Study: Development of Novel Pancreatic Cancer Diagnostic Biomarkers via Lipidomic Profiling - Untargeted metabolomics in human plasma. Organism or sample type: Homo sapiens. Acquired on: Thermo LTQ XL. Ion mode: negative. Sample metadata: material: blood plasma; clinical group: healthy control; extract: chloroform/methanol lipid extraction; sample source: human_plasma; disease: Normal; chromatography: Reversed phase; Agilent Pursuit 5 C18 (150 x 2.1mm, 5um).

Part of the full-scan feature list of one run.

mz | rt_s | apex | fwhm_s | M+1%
257.2 | 665 | 5.4e4 | 147 | -
243.2 | 665 | 5.0e4 | 28 | -
215.2 | 665 | 4.7e4 | 37 | -
271.2 | 665 | 4.4e4 | 150 | -
313.3 | 665 | 3.2e4 | 51 | -
139.0 | 665 | 3.0e4 | 29 | -
293.2 | 665 | 2.7e4 | 50 | -
327.3 | 665 | 2.6e4 | 12 | -
229.2 | 666 | 6.5e4 | 150 | -
682.6 | 672 | 3.8e4 | 10 | -
692.6 | 672 | 2.5e4 | 6 | -
243.2 | 680 | 4.8e4 | 5 | -
243.2 | 683 | 4.4e4 | 7 | -
187.1 | 683 | 4.0e4 | 150 | -
327.3 | 684 | 2.6e4 | 23 | -
159.1 | 686 | 3.5e4 | 67 | -
105.0 | 706 | 2.2e4 | 5 | -
670.6 | 712 | 6.2e4 | 14 | 44
119.9 | 722 | 2.1e4 | 7 | -
105.0 | 724 | 2.6e4 | 29 | -
293.2 | 737 | 2.8e4 | 46 | -
130.0 | 738 | 6.7e4 | 53 | -
201.1 | 738 | 5.3e4 | 48 | -
243.2 | 738 | 5.3e4 | 61 | -
285.2 | 738 | 4.0e4 | 150 | -
299.3 | 738 | 3.9e4 | 150 | -
238.9 | 738 | 3.3e4 | 39 | -
313.3 | 738 | 3.1e4 | 59 | -
327.3 | 738 | 2.6e4 | 36 | -
139.0 | 739 | 3.6e4 | 57 | -
201.1 | 747 | 5.7e4 | 6 | -
243.2 | 747 | 5.0e4 | 8 | -
215.2 | 747 | 4.6e4 | 9 | -
201.1 | 751 | 5.2e4 | 8 | -
159.1 | 751 | 3.5e4 | 60 | -
243.2 | 756 | 4.9e4 | 9 | -
341.3 | 759 | 2.2e4 | 14 | -
201.1 | 761 | 5.8e4 | 24 | -
243.2 | 762 | 4.7e4 | 6 | -
215.2 | 762 | 4.6e4 | 31 | -
684.6 | 783 | 1.4e5 | 15 | 44
711.6 | 783 | 3.8e4 | 13 | -
694.6 | 784 | 6.6e4 | 14 | 49
243.2 | 787 | 2.5e4 | 4 | -
316.9 | 788 | 2.3e4 | 14 | -
159.1 | 797 | 3.1e4 | 43 | -
313.3 | 797 | 2.8e4 | 33 | -
243.2 | 810 | 4.5e4 | 30 | -
187.1 | 815 | 5.8e4 | 28 | -
187.1 | 824 | 4.7e4 | 7 | -
243.2 | 825 | 4.1e4 | 16 | -
187.1 | 836 | 5.2e4 | 15 | -
187.1 | 844 | 5.2e4 | 6 | -
159.1 | 844 | 2.9e4 | 9 | -
187.1 | 849 | 5.4e4 | 8 | -
187.1 | 857 | 5.1e4 | 7 | -
159.1 | 858 | 2.7e4 | 6 | -
187.1 | 869 | 4.9e4 | 16 | -
316.9 | 874 | 2.9e4 | 14 | -
313.3 | 880 | 2.9e4 | 133 | -
285.2 | 896 | 3.8e4 | 241 | -
243.2 | 910 | 4.8e4 | 83 | -
243.2 | 915 | 4.4e4 | 9 | -
187.1 | 927 | 5.6e4 | 72 | -
243.2 | 927 | 4.3e4 | 21 | -
299.3 | 927 | 3.5e4 | 232 | -
316.9 | 930 | 2.4e4 | 9 | -
169.0 | 953 | 2.2e4 | 6 | -
313.3 | 968 | 2.8e4 | 23 | -
159.1 | 976 | 2.7e4 | 8 | -
316.9 | 982 | 2.9e4 | 5 | -
159.1 | 1007 | 3.0e4 | 8 | -
169.0 | 1016 | 2.1e4 | 8 | -
139.0 | 1022 | 4.9e4 | 41 | -
121.9 | 1022 | 2.8e4 | 22 | -
62.0 | 1022 | 2.7e4 | 15 | -
119.9 | 1023 | 7.8e4 | 43 | -
147.0 | 1029 | 1.5e5 | 24 | -
229.2 | 1029 | 3.2e4 | 10 | -
94.9 | 1033 | 3.3e4 | 25 | -
138.0 | 1036 | 2.6e4 | 7 | -
92.9 | 1038 | 3.1e4 | 20 | -
238.9 | 1043 | 1.3e5 | 15 | -
306.9 | 1043 | 7.6e4 | 12 | -
170.9 | 1044 | 8.7e4 | 16 | -
249.0 | 1046 | 2.5e5 | 11 | -
316.9 | 1046 | 1.1e5 | 10 | -
105.0 | 1046 | 8.0e4 | 18 | -
227.0 | 1048 | 3.0e5 | 11 | -
91.0 | 1048 | 2.3e5 | 10 | -
295.0 | 1048 | 1.5e5 | 10 | -
310.9 | 1048 | 1.2e5 | 13 | -
362.9 | 1048 | 7.4e4 | 6 | -
242.9 | 1051 | 3.0e5 | 13 | -
175.0 | 1051 | 8.1e5 | 10 | -
159.0 | 1051 | 4.9e5 | 8 | 13
288.9 | 1051 | 1.8e5 | 5 | -
216.9 | 1051 | 1.3e5 | 10 | -
273.0 | 1051 | 9.9e4 | 4 | -
150.9 | 1051 | 8.0e4 | 4 | -
148.9 | 1052 | 1.9e5 | 8 | -
304.9 | 1052 | 1.1e5 | 5 | -
278.9 | 1052 | 9.9e4 | 4 | -
262.9 | 1052 | 7.3e4 | 2 | -
166.9 | 1054 | 1.1e5 | 16 | -
191.9 | 1054 | 8.3e4 | 15 | -
154.9 | 1056 | 6.6e4 | 23 | -
121.9 | 1063 | 4.4e4 | 4 | -
344.0 | 1068 | 5.6e4 | 20 | -
169.0 | 1068 | 4.7e4 | 12 | -
148.9 | 1074 | 4.0e4 | 6 | -
91.0 | 1076 | 8.1e5 | 3 | -
147.0 | 1076 | 1.8e5 | 68 | -
119.9 | 1076 | 1.6e5 | 64 | -
94.9 | 1076 | 1.1e5 | 65 | -
92.9 | 1078 | 8.6e4 | 58 | -
62.0 | 1081 | 6.0e4 | 6 | -
91.0 | 1084 | 7.4e5 | 3 | -
227.0 | 1089 | 5.7e4 | 9 | -
91.0 | 1100 | 7.3e5 | 4 | -
97.0 | 1112 | 7.6e4 | 66 | -
169.0 | 1113 | 5.3e4 | 31 | -
91.0 | 1129 | 7.6e5 | 4 | -
89.0 | 1129 | 7.7e4 | 16 | -
91.0 | 1136 | 9.1e5 | 6 | -
169.0 | 1140 | 5.6e4 | 15 | -
187.1 | 1152 | 5.1e4 | 5 | -
91.0 | 1155 | 5.7e5 | 11 | -
166.9 | 1155 | 5.5e4 | 9 | -
187.1 | 1156 | 5.1e4 | 8 | -
91.0 | 1165 | 6.2e5 | 3 | -
169.0 | 1165 | 6.3e4 | 50 | -
119.9 | 1177 | 5.5e4 | 11 | -
91.0 | 1183 | 9.0e5 | 5 | -
187.1 | 1190 | 6.1e4 | 32 | -
